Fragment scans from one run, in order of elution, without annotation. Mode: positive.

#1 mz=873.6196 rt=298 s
412.283 / 100%, 414.299 / 77%, 430.293 / 55%, 355.261 / 41%, 373.272 / 40%, 448.303 / 39%, 413.286 / 26%, 465.329 / 19%, 432.307 / 18%, 415.302 / 18%, 431.295 / 16%, 426.319 / 14%, 449.307 / 11%, 450.317 / 11%, 337.251 / 11%, 356.264 / 10%, 374.275 / 8%, 466.335 / 5%, 339.265 / 4%, 391.281 / 4%, 433.312 / 3%, 470.286 / 3%, 427.323 / 3%, 319.243 / 3%, 332.223 / 3%, 158.083 / 2%, 338.250 / 2%

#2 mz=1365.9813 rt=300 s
450.319 / 100%, 432.309 / 64%, 899.636 / 34%, 414.299 / 30%, 451.323 / 29%, 472.302 / 22%, 900.640 / 22%, 433.313 / 20%, 467.345 / 16%, 415.302 / 9%, 901.643 / 6%, 468.350 / 5%, 452.326 / 5%, 434.315 / 3%, 473.305 / 3%, 921.617 / 3%

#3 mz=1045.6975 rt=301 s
416.313 / 100%, 417.316 / 32%, 414.302 / 21%, 434.318 / 17%, 415.290 / 7%, 432.315 / 7%, 341.280 / 7%, 435.331 / 5%, 418.315 / 4%, 596.301 / 3%, 414.223 / 2%, 450.324 / 2%, 433.317 / 2%, 323.269 / 2%, 226.144 / 2%, 434.216 / 2%

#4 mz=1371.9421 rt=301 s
472.301 / 100%, 473.305 / 30%, 450.320 / 28%, 432.309 / 22%, 451.322 / 21%, 433.313 / 16%, 414.298 / 11%, 921.617 / 11%, 900.637 / 9%, 415.302 / 9%, 901.645 / 7%, 452.324 / 6%, 922.622 / 6%, 899.637 / 5%, 434.316 / 5%, 474.309 / 4%, 467.347 / 4%, 468.350 / 3%, 902.645 / 3%, 416.305 / 2%

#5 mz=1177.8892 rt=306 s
357.277 / 100%, 358.281 / 25%, 375.288 / 17%, 376.289 / 6%, 339.269 / 4%, 450.323 / 4%, 359.286 / 4%, 357.164 / 3%

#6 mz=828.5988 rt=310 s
414.298 / 100%, 415.301 / 28%, 432.308 / 15%, 339.268 / 10%, 450.319 / 7%, 433.314 / 6%, 416.304 / 4%, 321.259 / 4%, 340.271 / 3%, 215.180 / 3%, 158.085 / 2%, 451.318 / 2%

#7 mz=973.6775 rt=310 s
414.299 / 100%, 432.309 / 48%, 450.320 / 43%, 524.357 / 41%, 453.299 / 33%, 471.307 / 29%, 415.302 / 27%, 433.313 / 15%, 451.322 / 14%, 525.361 / 13%, 472.308 / 12%, 454.303 / 10%, 416.301 / 4%, 339.269 / 4%, 526.364 / 3%, 473.316 / 3%, 529.322 / 3%, 455.310 / 3%, 452.325 / 2%, 470.325 / 2%

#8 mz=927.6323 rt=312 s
414.298 / 100%, 415.301 / 26%, 432.310 / 21%, 482.346 / 16%, 473.305 / 15%, 472.301 / 11%, 474.305 / 10%, 429.298 / 9%, 442.328 / 9%, 339.266 / 9%, 450.318 / 8%, 460.342 / 6%, 478.348 / 6%, 433.311 / 5%, 416.302 / 5%, 430.297 / 4%, 321.257 / 3%, 443.333 / 2%, 451.325 / 2%, 475.308 / 2%, 479.355 / 2%, 340.269 / 2%

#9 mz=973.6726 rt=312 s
414.297 / 100%, 432.311 / 48%, 415.304 / 39%, 450.315 / 29%, 453.300 / 29%, 524.355 / 26%, 471.309 / 22%, 472.304 / 21%, 472.329 / 20%, 433.310 / 12%, 454.333 / 12%, 451.319 / 11%, 525.363 / 11%, 454.296 / 11%, 473.334 / 8%, 339.267 / 6%, 416.304 / 6%, 490.347 / 6%, 508.359 / 5%, 527.335 / 4%, 527.283 / 4%, 455.331 / 4%, 488.329 / 4%, 470.312 / 3%, 525.279 / 3%, 523.303 / 3%, 452.326 / 3%, 526.357 / 3%

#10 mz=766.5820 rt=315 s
414.298 / 100%, 415.301 / 27%, 263.237 / 14%, 432.309 / 13%, 299.258 / 12%, 339.268 / 12%, 245.225 / 7%, 281.245 / 5%, 321.257 / 5%, 416.305 / 4%, 450.321 / 4%, 433.314 / 4%, 340.271 / 3%, 264.240 / 3%, 300.259 / 3%, 215.180 / 2%, 193.160 / 2%, 158.083 / 2%, 161.134 / 2%

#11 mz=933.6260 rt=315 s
414.298 / 100%, 466.297 / 43%, 415.302 / 30%, 432.309 / 24%, 467.301 / 13%, 450.320 / 11%, 339.266 / 7%, 433.312 / 6%, 416.305 / 4%, 468.299 / 4%, 341.282 / 3%, 451.326 / 3%, 321.255 / 2%, 340.270 / 2%

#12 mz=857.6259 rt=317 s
414.299 / 100%, 432.310 / 52%, 415.302 / 28%, 450.320 / 21%, 433.313 / 15%, 339.267 / 6%, 451.324 / 5%, 416.306 / 4%, 431.313 / 4%, 472.303 / 4%, 434.316 / 3%, 355.263 / 2%

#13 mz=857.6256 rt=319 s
414.299 / 100%, 432.310 / 46%, 415.303 / 30%, 450.320 / 18%, 433.313 / 14%, 472.302 / 7%, 428.280 / 6%, 412.284 / 6%, 339.267 / 6%, 451.325 / 5%, 416.307 / 4%, 430.294 / 3%, 431.309 / 3%, 355.263 / 2%, 434.318 / 2%, 337.251 / 2%

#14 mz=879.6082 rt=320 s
414.299 / 100%, 428.278 / 73%, 415.302 / 26%, 429.281 / 24%, 492.367 / 17%, 456.345 / 17%, 339.267 / 15%, 432.310 / 15%, 412.283 / 10%, 474.356 / 7%, 353.246 / 7%, 430.289 / 7%, 450.320 / 5%, 321.256 / 5%, 433.313 / 4%, 416.305 / 4%, 335.237 / 4%, 158.083 / 4%, 493.369 / 3%, 118.088 / 3%, 340.271 / 3%, 457.349 / 3%, 410.268 / 3%, 201.164 / 3%, 337.251 / 3%, 413.285 / 2%, 215.180 / 2%, 292.189 / 2%

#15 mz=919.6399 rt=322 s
414.298 / 100%, 472.301 / 50%, 428.277 / 43%, 415.302 / 36%, 432.308 / 35%, 450.320 / 24%, 433.312 / 13%, 473.306 / 13%, 429.281 / 11%, 451.324 / 11%, 492.366 / 10%, 456.343 / 10%, 339.267 / 9%, 416.305 / 7%, 474.356 / 5%, 415.217 / 4%, 353.246 / 4%, 457.350 / 3%, 321.259 / 3%, 493.371 / 3%, 340.267 / 3%, 118.087 / 3%, 119.087 / 3%, 434.315 / 3%, 335.237 / 3%, 158.083 / 2%, 430.287 / 2%

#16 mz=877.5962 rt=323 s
414.299 / 100%, 428.278 / 75%, 415.302 / 26%, 429.280 / 21%, 432.309 / 16%, 339.266 / 13%, 430.288 / 13%, 412.281 / 12%, 415.210 / 11%, 119.087 / 8%, 450.322 / 7%, 353.239 / 7%, 433.312 / 5%, 486.318 / 5%, 321.258 / 4%, 337.247 / 4%, 158.084 / 4%, 292.189 / 4%, 335.234 / 4%, 437.185 / 3%, 387.121 / 3%, 413.274 / 3%, 135.080 / 3%, 410.267 / 3%, 466.290 / 3%, 416.300 / 3%, 431.301 / 3%, 201.168 / 3%

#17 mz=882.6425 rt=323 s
414.298 / 100%, 415.302 / 32%, 432.309 / 17%, 412.281 / 14%, 339.269 / 13%, 437.193 / 13%, 415.211 / 13%, 430.293 / 11%, 456.346 / 8%, 492.366 / 8%, 119.087 / 8%, 433.311 / 8%, 416.304 / 7%, 337.254 / 6%, 413.285 / 5%, 450.319 / 4%, 474.355 / 4%, 321.255 / 4%, 201.164 / 4%, 158.081 / 4%, 281.137 / 4%, 431.300 / 4%, 340.272 / 3%, 428.278 / 3%, 429.280 / 3%, 457.352 / 3%, 175.150 / 3%, 135.082 / 3%

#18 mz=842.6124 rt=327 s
414.298 / 100%, 415.302 / 31%, 339.267 / 15%, 432.310 / 12%, 416.304 / 6%, 321.255 / 6%, 450.319 / 5%, 433.312 / 4%, 383.291 / 4%, 201.166 / 4%, 340.272 / 4%, 401.304 / 3%, 158.082 / 3%, 215.180 / 3%, 175.150 / 3%, 430.292 / 3%, 355.260 / 2%, 238.143 / 2%, 413.261 / 2%

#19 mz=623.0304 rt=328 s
540.007 / 100%, 623.033 / 86%, 477.990 / 37%, 558.016 / 34%, 393.969 / 19%, 475.997 / 19%, 455.988 / 18%, 413.978 / 16%, 415.972 / 15%, 331.952 / 12%, 541.012 / 11%, 351.960 / 8%, 457.985 / 7%, 329.960 / 6%, 291.941 / 5%, 373.962 / 5%, 287.949 / 5%, 289.944 / 5%, 151.077 / 5%, 269.936 / 5%, 353.954 / 5%, 478.977 / 4%, 414.977 / 4%, 333.950 / 4%, 149.095 / 4%, 395.963 / 4%, 539.889 / 4%, 311.947 / 3%

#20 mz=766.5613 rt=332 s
414.301 / 100%, 415.306 / 40%, 339.270 / 37%, 184.074 / 28%, 337.234 / 21%, 158.084 / 15%, 321.258 / 10%, 432.307 / 8%, 201.165 / 8%, 357.275 / 7%, 433.311 / 7%, 215.179 / 7%, 185.072 / 7%, 302.302 / 7%, 264.159 / 6%, 339.198 / 6%, 340.270 / 6%, 161.129 / 5%, 315.093 / 5%, 416.302 / 5%, 266.177 / 5%, 335.219 / 5%, 175.147 / 4%, 149.136 / 4%, 304.192 / 4%, 358.276 / 4%, 322.269 / 4%, 284.296 / 4%

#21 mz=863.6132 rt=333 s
414.298 / 100%, 472.302 / 47%, 415.303 / 40%, 432.309 / 23%, 339.267 / 13%, 433.313 / 11%, 473.307 / 11%, 416.314 / 8%, 158.082 / 7%, 470.287 / 5%, 321.257 / 4%, 340.267 / 4%, 450.317 / 4%, 471.306 / 3%, 357.279 / 3%, 451.324 / 3%, 474.308 / 3%, 215.180 / 3%, 175.148 / 2%, 161.133 / 2%, 252.160 / 2%, 238.140 / 2%, 201.164 / 2%, 189.166 / 2%, 431.300 / 2%

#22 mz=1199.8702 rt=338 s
415.280 / 100%, 416.283 / 26%, 807.575 / 25%, 433.292 / 16%, 808.578 / 13%, 357.277 / 5%, 434.295 / 4%, 809.582 / 4%, 417.287 / 4%, 410.324 / 3%, 358.281 / 2%

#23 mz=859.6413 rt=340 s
414.298 / 100%, 432.310 / 39%, 415.302 / 30%, 450.319 / 19%, 433.312 / 11%, 472.302 / 9%, 357.278 / 7%, 339.269 / 6%, 416.307 / 5%, 451.323 / 4%, 448.305 / 4%, 430.295 / 3%, 470.290 / 2%, 358.283 / 2%, 412.285 / 2%, 321.257 / 2%

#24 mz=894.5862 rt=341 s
361.272 / 100%, 416.313 / 45%, 457.310 / 36%, 456.306 / 32%, 414.299 / 32%, 362.277 / 27%, 502.294 / 10%, 458.316 / 10%, 341.283 / 8%, 417.320 / 7%, 432.316 / 5%, 339.271 / 5%, 330.278 / 5%, 203.184 / 4%, 412.284 / 4%, 323.273 / 4%, 434.323 / 4%, 430.294 / 4%, 472.300 / 3%, 216.064 / 3%, 337.265 / 3%, 427.329 / 3%, 500.276 / 3%, 432.288 / 3%, 415.304 / 3%, 503.280 / 3%, 175.151 / 3%, 459.310 / 3%

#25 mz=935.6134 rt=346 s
361.272 / 100%, 502.291 / 96%, 503.296 / 28%, 362.276 / 26%, 484.279 / 24%, 216.064 / 11%, 544.336 / 10%, 330.279 / 9%, 485.285 / 8%, 287.237 / 7%, 184.076 / 6%, 203.181 / 6%, 269.228 / 5%, 504.301 / 4%, 173.022 / 4%, 545.345 / 4%, 441.237 / 4%, 104.110 / 3%, 416.309 / 2%, 331.281 / 2%, 414.297 / 2%

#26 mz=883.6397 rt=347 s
414.298 / 100%, 416.313 / 55%, 415.302 / 29%, 432.309 / 17%, 417.316 / 15%, 339.267 / 10%, 341.283 / 8%, 450.319 / 6%, 433.315 / 5%, 434.323 / 5%, 323.272 / 4%, 321.258 / 3%, 158.082 / 3%, 201.164 / 2%, 418.320 / 2%, 340.269 / 2%

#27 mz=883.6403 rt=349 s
414.298 / 100%, 416.313 / 43%, 415.301 / 29%, 432.308 / 23%, 417.317 / 12%, 339.267 / 10%, 433.313 / 8%, 450.319 / 6%, 341.281 / 6%, 454.290 / 6%, 434.322 / 4%, 321.257 / 4%, 323.271 / 4%, 158.083 / 3%, 340.271 / 3%, 201.165 / 3%, 451.321 / 2%

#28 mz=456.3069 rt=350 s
456.306 / 100%, 313.271 / 75%, 314.276 / 20%, 282.280 / 17%, 454.294 / 12%, 201.165 / 6%, 215.178 / 5%, 175.150 / 4%, 147.122 / 4%, 185.132 / 4%, 339.266 / 4%, 161.131 / 3%, 121.102 / 3%, 135.121 / 3%, 283.286 / 3%, 95.089 / 3%, 123.121 / 3%, 149.134 / 3%, 187.146 / 3%, 239.237 / 3%, 321.257 / 3%, 343.292 / 3%, 159.116 / 3%, 173.025 / 3%, 199.153 / 3%, 155.013 / 2%, 163.146 / 2%, 211.153 / 2%

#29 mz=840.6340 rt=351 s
416.313 / 100%, 414.296 / 46%, 417.314 / 29%, 341.281 / 18%, 323.274 / 13%, 415.303 / 13%, 432.309 / 9%, 339.266 / 8%, 184.073 / 5%, 514.342 / 5%, 342.288 / 5%, 434.328 / 5%, 355.260 / 4%, 158.080 / 4%, 351.294 / 4%, 252.161 / 4%, 321.261 / 4%, 418.316 / 4%, 373.283 / 4%, 149.134 / 3%, 450.319 / 3%, 433.307 / 3%, 226.145 / 3%, 324.273 / 3%, 414.203 / 3%, 515.352 / 2%, 201.160 / 2%, 280.189 / 2%

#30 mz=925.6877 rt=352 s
496.337 / 100%, 456.345 / 35%, 184.074 / 30%, 474.355 / 19%, 414.300 / 14%, 497.340 / 12%, 104.110 / 11%, 457.349 / 10%, 416.315 / 8%, 478.327 / 7%, 339.269 / 7%, 475.360 / 5%, 472.301 / 4%, 415.302 / 3%, 518.315 / 3%, 118.088 / 3%, 340.271 / 3%, 458.352 / 2%, 321.257 / 2%, 459.249 / 2%

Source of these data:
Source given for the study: animalia
MS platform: maXis
Preparation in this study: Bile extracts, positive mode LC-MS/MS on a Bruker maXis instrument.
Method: positive mode LC-MS/MS, maXis
Material: bile
Project: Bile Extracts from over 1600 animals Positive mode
